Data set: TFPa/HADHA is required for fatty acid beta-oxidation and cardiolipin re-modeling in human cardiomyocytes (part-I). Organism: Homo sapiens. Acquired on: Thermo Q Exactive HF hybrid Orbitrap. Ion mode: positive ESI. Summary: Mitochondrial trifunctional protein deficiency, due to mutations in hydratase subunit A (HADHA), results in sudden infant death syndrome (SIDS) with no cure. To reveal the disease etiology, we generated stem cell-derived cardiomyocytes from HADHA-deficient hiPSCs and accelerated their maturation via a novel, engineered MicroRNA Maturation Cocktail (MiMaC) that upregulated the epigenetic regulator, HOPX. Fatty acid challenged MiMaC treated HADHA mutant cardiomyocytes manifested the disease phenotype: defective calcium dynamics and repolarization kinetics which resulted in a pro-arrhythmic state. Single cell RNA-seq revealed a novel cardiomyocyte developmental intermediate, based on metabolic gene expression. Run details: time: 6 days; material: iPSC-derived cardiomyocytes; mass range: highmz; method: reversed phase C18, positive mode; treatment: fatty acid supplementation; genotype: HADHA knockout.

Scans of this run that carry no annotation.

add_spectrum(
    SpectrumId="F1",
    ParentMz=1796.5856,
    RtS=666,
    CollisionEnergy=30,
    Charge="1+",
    mz=[81.0697, 83.0852, 93.0696, 95.0854, 101.1954, 109.1009, 304.2137, 603.5245, 605.5470, 606.5469, 625.5124, 627.5270, 628.5361, 653.5430, 713.8978, 883.7753, 884.7741, 909.7867, 910.7899, 935.8018, 936.8058],
    ab=[7, 2, 2, 7, 3, 2, 10, 2, 7, 2, 3, 7, 4, 5, 2, 24, 23, 94, 100, 44, 45]
)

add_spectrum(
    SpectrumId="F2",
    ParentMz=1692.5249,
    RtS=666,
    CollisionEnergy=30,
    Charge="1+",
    mz=[81.0703, 98.2121, 103.2708, 109.1011, 302.0172, 304.2007, 374.1516, 579.5387, 580.5388, 601.5247, 857.7562, 858.7584, 1147.4358, 1173.2148, 1425.4982, 1484.7990],
    ab=[3, 2, 3, 3, 3, 13, 3, 3, 4, 5, 100, 86, 3, 3, 4, 3]
)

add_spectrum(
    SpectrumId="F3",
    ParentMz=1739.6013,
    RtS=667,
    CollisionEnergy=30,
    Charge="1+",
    mz=[71.0855, 79.0539, 81.0700, 83.0856, 85.1011, 95.0855, 97.1009, 107.0855, 109.1010, 111.1168, 121.1008, 123.1168, 135.1166, 137.1322, 239.2361, 265.2532, 304.1964, 551.5035, 552.5062, 577.5190, 578.5238, 579.5337, 580.5380, 603.5353, 604.5384, 605.4413, 605.5496, 606.5527],
    ab=[21, 3, 24, 22, 17, 37, 18, 3, 25, 4, 5, 13, 3, 3, 8, 6, 11, 18, 9, 78, 35, 95, 48, 16, 11, 4, 100, 53]
)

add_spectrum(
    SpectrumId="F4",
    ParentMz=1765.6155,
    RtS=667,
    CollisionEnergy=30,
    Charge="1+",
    mz=[71.0856, 81.0699, 83.0856, 85.1010, 93.0697, 95.0855, 97.1013, 109.1011, 111.1170, 121.1016, 123.1169, 135.1171, 265.2535, 304.1909, 304.2347, 551.5043, 552.5031, 577.5193, 578.5206, 579.5341, 580.5394, 603.5359, 604.5361, 605.5499, 606.4503, 606.5533, 631.5671, 632.5665],
    ab=[10, 21, 15, 9, 2, 27, 11, 12, 3, 7, 7, 9, 9, 7, 4, 4, 3, 55, 25, 40, 18, 35, 19, 100, 3, 51, 19, 8]
)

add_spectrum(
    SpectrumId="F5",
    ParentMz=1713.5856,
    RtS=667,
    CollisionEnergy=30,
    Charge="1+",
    mz=[71.0857, 81.0698, 83.0855, 85.1010, 93.3828, 95.0857, 97.1009, 109.1011, 111.1161, 121.1006, 123.1169, 158.5387, 159.0071, 227.9357, 239.2374, 304.2229, 551.5027, 552.5064, 577.5175, 578.5223, 579.4363, 579.5341, 580.5375, 605.5487, 606.5561],
    ab=[25, 21, 18, 14, 2, 21, 12, 14, 3, 3, 6, 2, 2, 2, 9, 8, 47, 21, 48, 30, 4, 100, 58, 44, 27]
)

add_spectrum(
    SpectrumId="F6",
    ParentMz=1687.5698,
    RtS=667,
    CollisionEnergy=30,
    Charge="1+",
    mz=[71.0854, 77.4436, 85.1010, 95.0854, 97.1010, 101.1457, 109.1011, 304.1930, 456.4054, 551.5041, 552.5074, 579.5340, 580.5357, 667.5099, 711.0585, 909.5780, 1165.1188],
    ab=[10, 7, 12, 9, 8, 9, 8, 25, 8, 54, 33, 100, 36, 10, 13, 10, 11]
)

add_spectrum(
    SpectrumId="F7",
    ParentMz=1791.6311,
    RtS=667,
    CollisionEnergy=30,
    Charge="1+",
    mz=[71.0854, 81.0697, 83.0855, 85.1009, 95.0855, 97.1008, 107.0852, 109.1012, 111.1166, 121.1012, 123.1168, 135.1166, 149.1325, 265.2514, 304.1931, 393.6172, 577.5170, 578.5241, 579.5348, 603.5350, 604.5364, 605.5501, 606.5536, 631.5652, 632.5732, 713.9708, 714.0938, 1442.9738],
    ab=[7, 25, 25, 11, 35, 18, 4, 21, 6, 11, 5, 12, 4, 7, 16, 3, 27, 14, 6, 58, 32, 100, 57, 49, 24, 4, 4, 4]
)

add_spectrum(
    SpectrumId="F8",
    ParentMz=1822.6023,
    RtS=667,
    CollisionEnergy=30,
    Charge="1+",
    mz=[80.3242, 81.0696, 83.0852, 95.0856, 140.8229, 218.6652, 270.6799, 272.8206, 625.5150, 883.7678, 884.7669, 909.7870, 910.7905, 935.8044, 936.8070, 961.8060, 962.8196],
    ab=[4, 5, 6, 4, 4, 4, 4, 4, 7, 6, 8, 65, 59, 100, 85, 25, 27]
)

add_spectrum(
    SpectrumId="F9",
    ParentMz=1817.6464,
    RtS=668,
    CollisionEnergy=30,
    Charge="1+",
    mz=[71.6462, 81.0697, 83.0853, 95.0854, 95.5723, 108.1546, 109.1015, 121.1012, 135.1161, 180.8824, 304.1992, 431.8909, 462.1957, 556.1109, 562.8538, 603.5347, 604.5409, 605.5508, 606.5504, 629.5493, 631.5645, 632.5656, 706.0788, 710.9771, 1136.5884],
    ab=[11, 21, 16, 30, 14, 12, 17, 17, 19, 12, 46, 13, 13, 14, 15, 100, 30, 84, 19, 17, 73, 30, 14, 17, 13]
)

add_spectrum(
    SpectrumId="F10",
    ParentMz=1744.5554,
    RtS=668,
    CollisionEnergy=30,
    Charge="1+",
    mz=[71.0856, 81.0698, 83.0854, 85.1011, 95.0855, 98.1924, 98.3037, 109.1011, 304.2096, 577.5208, 579.5390, 580.5339, 599.4963, 600.5004, 601.5161, 602.5157, 605.5468, 606.5521, 627.5278, 628.5353, 857.7560, 858.7616, 883.7720, 884.7748, 909.7870, 910.7897],
    ab=[4, 4, 4, 4, 6, 3, 4, 4, 4, 5, 6, 5, 7, 3, 8, 3, 5, 3, 6, 4, 14, 13, 100, 100, 38, 42]
)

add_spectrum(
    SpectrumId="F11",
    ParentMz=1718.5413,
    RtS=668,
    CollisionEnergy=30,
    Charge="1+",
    mz=[71.0856, 81.0702, 85.1013, 95.0858, 98.1930, 98.3047, 109.1010, 304.1932, 551.5046, 573.4872, 579.5334, 599.5015, 601.5168, 602.5182, 627.5274, 857.7557, 858.7616, 883.5710, 883.7719, 884.7751],
    ab=[2, 5, 5, 6, 2, 3, 3, 6, 2, 3, 12, 5, 10, 2, 5, 53, 52, 2, 100, 99]
)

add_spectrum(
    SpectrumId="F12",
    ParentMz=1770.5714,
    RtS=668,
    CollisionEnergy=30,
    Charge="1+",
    mz=[71.0855, 81.0701, 83.0853, 85.1011, 95.0856, 97.1012, 98.1924, 101.0828, 101.1944, 109.1012, 304.1902, 577.5170, 579.5306, 599.4956, 601.5134, 603.5313, 605.5478, 606.5493, 625.5132, 627.5314, 628.5335, 857.7473, 883.7729, 884.7755, 909.7875, 910.7908, 935.8034, 936.8126],
    ab=[4, 5, 4, 3, 7, 4, 3, 3, 4, 4, 3, 3, 3, 4, 3, 3, 6, 4, 4, 9, 5, 3, 69, 62, 91, 100, 11, 13]
)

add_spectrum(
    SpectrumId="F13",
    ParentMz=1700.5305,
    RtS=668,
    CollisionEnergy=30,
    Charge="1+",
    mz=[100.9119, 102.0625, 104.1269, 115.4442, 126.0545, 127.7961, 167.1696, 271.9860, 304.2035, 346.8586, 713.9360, 729.4509, 747.3366, 751.1194, 839.7423, 840.7450, 883.7744, 884.7723, 909.7712, 910.7963, 1005.7957],
    ab=[10, 12, 9, 12, 12, 10, 10, 12, 63, 12, 15, 11, 12, 13, 41, 40, 100, 74, 38, 34, 12]
)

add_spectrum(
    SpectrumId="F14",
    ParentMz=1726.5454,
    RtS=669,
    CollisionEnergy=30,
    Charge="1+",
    mz=[121.8529, 148.3466, 179.6898, 198.0656, 259.5085, 271.3177, 293.3103, 299.7028, 304.1987, 304.2347, 458.6116, 501.3445, 505.8678, 601.0175, 607.6194, 660.1408, 710.9983, 839.7372, 840.7460, 865.7499, 866.7532, 882.4514, 883.7614, 884.7686, 909.7865, 910.7957],
    ab=[8, 10, 9, 10, 10, 9, 10, 9, 45, 10, 10, 11, 9, 10, 10, 9, 10, 12, 12, 41, 40, 11, 44, 54, 95, 100]
)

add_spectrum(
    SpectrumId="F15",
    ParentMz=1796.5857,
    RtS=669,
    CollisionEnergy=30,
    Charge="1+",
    mz=[81.0700, 83.0856, 95.0854, 101.0841, 101.1950, 304.1878, 304.2314, 603.5355, 605.5492, 625.5175, 627.5308, 628.5241, 713.9039, 883.7715, 884.7774, 909.7867, 910.7902, 911.0015, 935.8022, 936.8039, 962.8212],
    ab=[3, 2, 5, 2, 4, 3, 6, 5, 5, 6, 6, 4, 3, 21, 15, 100, 100, 3, 44, 47, 5]
)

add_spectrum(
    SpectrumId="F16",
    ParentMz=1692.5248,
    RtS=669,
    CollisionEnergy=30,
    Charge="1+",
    mz=[80.6332, 93.2913, 94.6611, 304.2227, 324.0282, 486.0019, 710.9410, 857.7534, 858.7532],
    ab=[10, 9, 9, 41, 9, 11, 13, 96, 100]
)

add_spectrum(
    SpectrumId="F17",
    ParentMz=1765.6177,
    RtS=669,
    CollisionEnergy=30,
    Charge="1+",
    mz=[71.0857, 81.0699, 83.0855, 85.1012, 95.0856, 97.1013, 102.7692, 104.7336, 109.1014, 121.1016, 123.1169, 176.7991, 211.9746, 265.2534, 304.2183, 320.3100, 577.5213, 578.5209, 579.5325, 580.5379, 603.5337, 604.5357, 605.5500, 606.5515, 631.5693, 713.9739, 720.1108, 939.7893],
    ab=[8, 22, 19, 9, 20, 19, 4, 4, 13, 6, 6, 3, 4, 5, 23, 4, 36, 22, 40, 16, 45, 19, 100, 46, 6, 6, 4, 4]
)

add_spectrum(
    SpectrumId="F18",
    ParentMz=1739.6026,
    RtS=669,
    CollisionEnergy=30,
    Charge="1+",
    mz=[71.0857, 81.0699, 83.0855, 85.1011, 95.0858, 97.1013, 107.0403, 123.0221, 304.1943, 347.5103, 349.3633, 481.9215, 577.5198, 578.5187, 579.5309, 580.5377, 604.6723, 605.5499, 606.5527, 1179.9595],
    ab=[11, 19, 14, 14, 47, 12, 8, 9, 18, 9, 8, 9, 76, 43, 100, 54, 9, 92, 51, 9]
)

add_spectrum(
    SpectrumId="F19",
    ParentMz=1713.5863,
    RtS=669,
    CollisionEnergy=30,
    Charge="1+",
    mz=[70.1848, 71.6009, 81.0702, 95.0858, 95.7419, 112.3353, 188.1970, 304.2144, 577.5197, 579.5338, 580.5350, 605.5515, 710.9615],
    ab=[15, 19, 16, 24, 17, 16, 19, 100, 31, 79, 25, 21, 25]
)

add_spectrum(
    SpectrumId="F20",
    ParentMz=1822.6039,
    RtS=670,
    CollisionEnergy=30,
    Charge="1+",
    mz=[74.1842, 81.0697, 84.3897, 95.0860, 99.0487, 99.3510, 106.0192, 159.0952, 226.5521, 304.1915, 365.4744, 714.0047, 909.6011, 909.7846, 910.7874, 919.6948, 935.8063, 936.8058, 961.8278, 962.8226],
    ab=[4, 5, 4, 6, 5, 5, 4, 4, 4, 19, 5, 15, 6, 50, 52, 4, 100, 84, 30, 38]
)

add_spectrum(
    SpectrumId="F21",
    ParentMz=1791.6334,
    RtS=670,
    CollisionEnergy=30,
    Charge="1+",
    mz=[81.0699, 96.0790, 110.5108, 117.8453, 249.9814, 304.2010, 385.6230, 405.4235, 484.6660, 577.5162, 579.5372, 603.5333, 604.5380, 604.6404, 605.5535, 606.5541, 710.9437],
    ab=[18, 17, 15, 14, 16, 83, 16, 16, 16, 24, 19, 72, 25, 16, 100, 29, 19]
)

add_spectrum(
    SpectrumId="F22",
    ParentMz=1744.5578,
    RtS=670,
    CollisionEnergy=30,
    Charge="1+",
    mz=[77.0358, 95.0859, 136.4710, 210.8786, 260.9315, 304.1979, 304.2363, 537.2144, 713.8681, 724.2971, 857.7502, 858.7534, 883.7707, 884.7761, 909.7822, 910.7969],
    ab=[5, 6, 6, 5, 6, 27, 8, 5, 6, 5, 7, 12, 85, 100, 38, 45]
)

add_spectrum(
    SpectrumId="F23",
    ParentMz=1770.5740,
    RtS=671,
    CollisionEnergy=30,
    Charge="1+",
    mz=[81.0697, 84.0879, 131.9389, 136.1035, 266.5354, 287.0741, 304.1998, 468.9407, 560.0133, 605.5383, 711.0000, 883.7703, 884.7711, 909.7879, 910.7896, 935.7985, 936.7988, 988.1014],
    ab=[6, 5, 5, 5, 5, 5, 22, 5, 5, 6, 7, 64, 50, 100, 90, 6, 7, 6]
)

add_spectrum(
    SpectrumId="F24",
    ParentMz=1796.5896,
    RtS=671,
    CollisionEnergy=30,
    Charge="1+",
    mz=[180.7746, 304.2055, 553.5839, 580.4380, 768.2940, 883.7704, 909.7867, 910.7859, 935.7919, 936.7961, 1178.0862],
    ab=[9, 44, 10, 8, 8, 13, 100, 93, 36, 35, 11]
)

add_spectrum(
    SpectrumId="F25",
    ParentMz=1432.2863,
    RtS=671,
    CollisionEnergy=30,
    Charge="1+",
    mz=[95.0377, 149.0670, 246.8060, 304.1901, 304.2298, 361.3068, 550.3757, 672.5471, 727.6410, 728.6452, 794.0117],
    ab=[9, 8, 9, 19, 20, 9, 10, 10, 71, 100, 10]
)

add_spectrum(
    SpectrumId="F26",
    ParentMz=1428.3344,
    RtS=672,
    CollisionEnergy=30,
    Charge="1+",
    mz=[304.1916, 304.2293, 319.8238, 367.3367, 710.8024, 943.4731, 1392.0621],
    ab=[84, 100, 37, 75, 41, 40, 42]
)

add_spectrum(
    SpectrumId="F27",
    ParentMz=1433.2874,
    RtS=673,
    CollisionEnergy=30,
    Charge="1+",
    mz=[304.1937, 304.2341, 361.3097, 713.6682, 727.6384, 728.6436],
    ab=[36, 22, 23, 15, 100, 81]
)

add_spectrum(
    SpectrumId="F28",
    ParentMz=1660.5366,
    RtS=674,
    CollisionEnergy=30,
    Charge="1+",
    mz=[73.1881, 90.0312, 99.4714, 136.9369, 161.7971, 196.2748, 216.5570, 304.2026, 713.4973, 815.7441, 816.7467, 841.7637, 842.5831, 842.7653, 867.7755, 868.7771],
    ab=[5, 4, 5, 5, 5, 4, 5, 29, 8, 11, 10, 90, 5, 100, 45, 31]
)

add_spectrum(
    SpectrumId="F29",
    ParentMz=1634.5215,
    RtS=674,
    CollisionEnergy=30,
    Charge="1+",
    mz=[70.3221, 84.2589, 85.1008, 93.3695, 125.8787, 163.8993, 188.6951, 213.3916, 234.1770, 274.5609, 299.8153, 304.2168, 398.6641, 710.9310, 815.7448, 816.7468, 841.7646, 842.7653, 1404.5634],
    ab=[7, 6, 6, 6, 6, 6, 6, 7, 6, 7, 7, 23, 6, 8, 62, 65, 78, 100, 8]
)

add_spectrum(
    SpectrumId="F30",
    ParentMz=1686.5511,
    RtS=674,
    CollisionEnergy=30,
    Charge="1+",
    mz=[93.6969, 96.5276, 116.5204, 304.1943, 406.3824, 431.7445, 483.8336, 712.7216, 841.7626, 842.7655, 867.7771, 868.7805, 894.7883, 1067.9856, 1525.3719],
    ab=[2, 3, 3, 10, 3, 3, 4, 4, 64, 55, 87, 100, 4, 3, 4]
)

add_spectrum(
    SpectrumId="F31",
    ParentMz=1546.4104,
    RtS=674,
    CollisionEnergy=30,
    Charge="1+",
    mz=[72.5010, 182.7604, 212.1306, 213.3309, 216.8727, 304.1929, 308.0392, 699.0764, 712.5186, 841.7547, 842.7630, 905.0653],
    ab=[16, 17, 16, 16, 15, 70, 17, 16, 22, 34, 100, 16]
)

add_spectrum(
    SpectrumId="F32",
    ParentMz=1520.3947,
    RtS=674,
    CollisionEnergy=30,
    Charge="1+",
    mz=[79.8939, 119.4028, 243.1777, 304.2184, 452.2668, 710.9598, 815.7467, 816.7546, 894.6322],
    ab=[9, 11, 12, 42, 10, 12, 89, 100, 11]
)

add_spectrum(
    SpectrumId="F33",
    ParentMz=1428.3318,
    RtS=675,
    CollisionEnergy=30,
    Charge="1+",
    mz=[84.6834, 173.7346, 304.2061, 367.3356],
    ab=[17, 16, 100, 26]
)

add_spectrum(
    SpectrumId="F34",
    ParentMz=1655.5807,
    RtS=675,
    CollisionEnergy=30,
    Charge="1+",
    mz=[97.1015, 117.1261, 217.9453, 226.0646, 304.2251, 347.9966, 374.1223, 563.5450, 564.5436, 713.2736, 753.8976],
    ab=[30, 22, 26, 30, 100, 25, 23, 79, 39, 38, 26]
)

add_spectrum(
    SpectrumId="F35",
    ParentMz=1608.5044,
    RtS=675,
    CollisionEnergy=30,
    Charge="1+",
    mz=[261.8987, 273.0963, 304.1976, 304.2409, 370.9335, 391.8447, 447.6015, 450.9862, 509.7896, 713.5648, 815.7444, 816.7487, 877.5247, 943.1640, 992.6488, 1360.7002],
    ab=[7, 7, 40, 14, 7, 7, 7, 7, 7, 10, 98, 100, 9, 8, 8, 8]
)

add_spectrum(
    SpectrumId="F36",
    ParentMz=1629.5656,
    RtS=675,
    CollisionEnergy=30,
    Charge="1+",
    mz=[89.1460, 153.9625, 171.6975, 250.3736, 304.2231, 537.5201, 884.4595, 1572.9537],
    ab=[25, 23, 22, 24, 100, 23, 24, 29]
)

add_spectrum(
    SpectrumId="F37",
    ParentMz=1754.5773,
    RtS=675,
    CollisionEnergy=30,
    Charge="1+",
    mz=[69.9989, 75.2341, 138.6063, 159.9890, 304.2141, 713.8287, 713.9561, 767.3707, 841.7543, 842.7513, 872.1415, 935.7994, 936.8090, 961.8224, 962.8171, 964.6800, 1465.8612, 1578.3650],
    ab=[8, 8, 10, 9, 63, 13, 16, 10, 17, 13, 10, 86, 100, 62, 62, 10, 12, 12]
)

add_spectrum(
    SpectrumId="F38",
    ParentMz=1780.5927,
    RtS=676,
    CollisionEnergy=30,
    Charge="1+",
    mz=[77.5733, 82.5035, 94.6179, 126.0307, 180.9766, 219.6431, 304.2236, 335.3193, 345.1587, 710.9539, 741.6531, 841.7540, 842.7606, 935.7966, 936.8037, 961.8135, 962.8238, 987.8371, 988.8362, 998.9605, 1572.7562],
    ab=[6, 6, 6, 7, 7, 7, 20, 7, 7, 11, 9, 24, 7, 15, 37, 80, 100, 9, 29, 6, 7]
)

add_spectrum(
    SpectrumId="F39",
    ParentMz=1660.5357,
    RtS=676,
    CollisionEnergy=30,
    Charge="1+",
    mz=[71.0856, 93.6369, 304.1958, 815.7384, 816.7458, 841.7618, 842.5803, 842.7650, 867.7767, 868.7795],
    ab=[2, 2, 7, 14, 9, 100, 3, 95, 36, 34]
)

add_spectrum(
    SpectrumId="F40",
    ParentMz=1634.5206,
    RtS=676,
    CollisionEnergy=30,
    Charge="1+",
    mz=[86.1136, 105.8843, 213.9361, 304.2129, 512.6842, 514.8614, 535.6379, 713.8716, 755.6893, 815.7456, 816.7488, 828.5928, 841.7606, 842.7675, 1188.4490],
    ab=[4, 4, 5, 27, 4, 5, 4, 6, 5, 49, 46, 4, 87, 100, 4]
)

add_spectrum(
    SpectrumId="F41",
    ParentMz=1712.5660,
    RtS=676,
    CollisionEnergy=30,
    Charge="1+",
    mz=[129.0034, 139.1052, 170.2209, 240.5213, 304.2118, 556.9668, 713.8805, 841.7630, 867.7758, 868.7762, 893.7819, 894.7963, 1118.5746, 1583.3851],
    ab=[6, 5, 6, 7, 38, 6, 6, 12, 92, 100, 26, 25, 6, 6]
)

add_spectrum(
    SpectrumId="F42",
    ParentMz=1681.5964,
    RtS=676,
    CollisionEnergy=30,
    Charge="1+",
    mz=[78.4324, 86.5546, 92.2344, 171.2491, 231.2874, 294.6269, 304.2005, 304.2347, 481.0531, 563.5409, 564.5420, 589.5513, 590.5538],
    ab=[14, 14, 15, 15, 14, 14, 32, 15, 16, 100, 33, 33, 21]
)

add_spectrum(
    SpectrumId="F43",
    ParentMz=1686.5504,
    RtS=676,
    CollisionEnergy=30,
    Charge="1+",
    mz=[85.1012, 96.4160, 96.4222, 96.5276, 304.2273, 360.4177, 841.7617, 842.7648, 867.7772, 868.7799, 893.7798, 894.7958],
    ab=[2, 3, 2, 3, 5, 2, 63, 63, 100, 97, 3, 8]
)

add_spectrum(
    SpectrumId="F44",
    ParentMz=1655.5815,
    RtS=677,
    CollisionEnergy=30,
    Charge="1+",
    mz=[71.0856, 82.3567, 218.1439, 304.1925, 304.2335, 315.8328, 537.5301, 563.5358, 564.5388, 669.1753, 710.9824],
    ab=[16, 12, 15, 33, 22, 14, 31, 100, 28, 16, 22]
)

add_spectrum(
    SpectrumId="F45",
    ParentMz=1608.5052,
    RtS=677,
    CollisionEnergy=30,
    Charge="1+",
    mz=[82.0740, 88.8119, 95.0495, 114.6490, 204.6602, 211.0970, 304.2021, 456.4335, 815.7444, 816.7500],
    ab=[11, 12, 11, 12, 11, 13, 76, 12, 100, 95]
)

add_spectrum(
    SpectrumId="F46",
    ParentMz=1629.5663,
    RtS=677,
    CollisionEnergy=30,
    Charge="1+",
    mz=[71.3949, 90.8902, 91.5101, 114.9024, 127.2687, 304.2012, 307.1670, 488.9935, 561.1813, 563.5292, 710.9158],
    ab=[22, 22, 22, 24, 24, 100, 25, 25, 24, 25, 31]
)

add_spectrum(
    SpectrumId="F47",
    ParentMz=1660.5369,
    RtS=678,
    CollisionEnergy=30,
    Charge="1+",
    mz=[71.0853, 72.4428, 101.8711, 110.3627, 133.3459, 160.5511, 178.4899, 304.1985, 644.1855, 710.9105, 815.7473, 816.7322, 841.7635, 842.7648, 867.7776, 868.7872, 1445.6523],
    ab=[6, 4, 4, 4, 5, 4, 4, 19, 5, 6, 8, 8, 100, 99, 29, 31, 5]
)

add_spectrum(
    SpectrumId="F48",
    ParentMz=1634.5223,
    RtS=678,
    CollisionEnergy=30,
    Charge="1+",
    mz=[70.4455, 96.1370, 121.4250, 293.1693, 304.1935, 428.8560, 465.6403, 637.5906, 713.5576, 714.3985, 815.7437, 816.7474, 836.5657, 841.7580, 842.7634, 980.1775],
    ab=[13, 12, 9, 14, 33, 11, 10, 11, 16, 11, 20, 46, 11, 81, 100, 13]
)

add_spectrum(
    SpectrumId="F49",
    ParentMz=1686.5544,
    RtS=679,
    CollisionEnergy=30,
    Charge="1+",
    mz=[72.0141, 72.9687, 103.6568, 121.9488, 304.2244, 730.7388, 841.7586, 842.7613, 867.7748, 868.7792, 893.7963, 894.7867],
    ab=[7, 7, 6, 6, 15, 6, 54, 63, 100, 96, 6, 8]
)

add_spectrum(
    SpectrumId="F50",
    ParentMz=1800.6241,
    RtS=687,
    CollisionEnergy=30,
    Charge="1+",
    mz=[71.0858, 71.2416, 79.7577, 81.0700, 83.0852, 92.4270, 95.0853, 147.2777, 301.4824, 304.2037, 361.5281, 429.8236, 627.5236, 655.5510, 885.7805, 886.7808, 911.8052, 912.8063, 937.8252, 938.8204, 1554.6589],
    ab=[5, 4, 5, 6, 5, 4, 6, 5, 5, 24, 5, 5, 5, 5, 25, 24, 89, 100, 59, 65, 5]
)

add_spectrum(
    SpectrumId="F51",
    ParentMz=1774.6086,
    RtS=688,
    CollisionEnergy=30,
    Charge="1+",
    mz=[78.3439, 103.3450, 111.9452, 173.2635, 304.1988, 339.5049, 601.5089, 629.5469, 885.7868, 886.7908, 911.8041, 912.8070, 1295.3406],
    ab=[5, 5, 5, 6, 33, 6, 6, 7, 71, 62, 100, 88, 6]
)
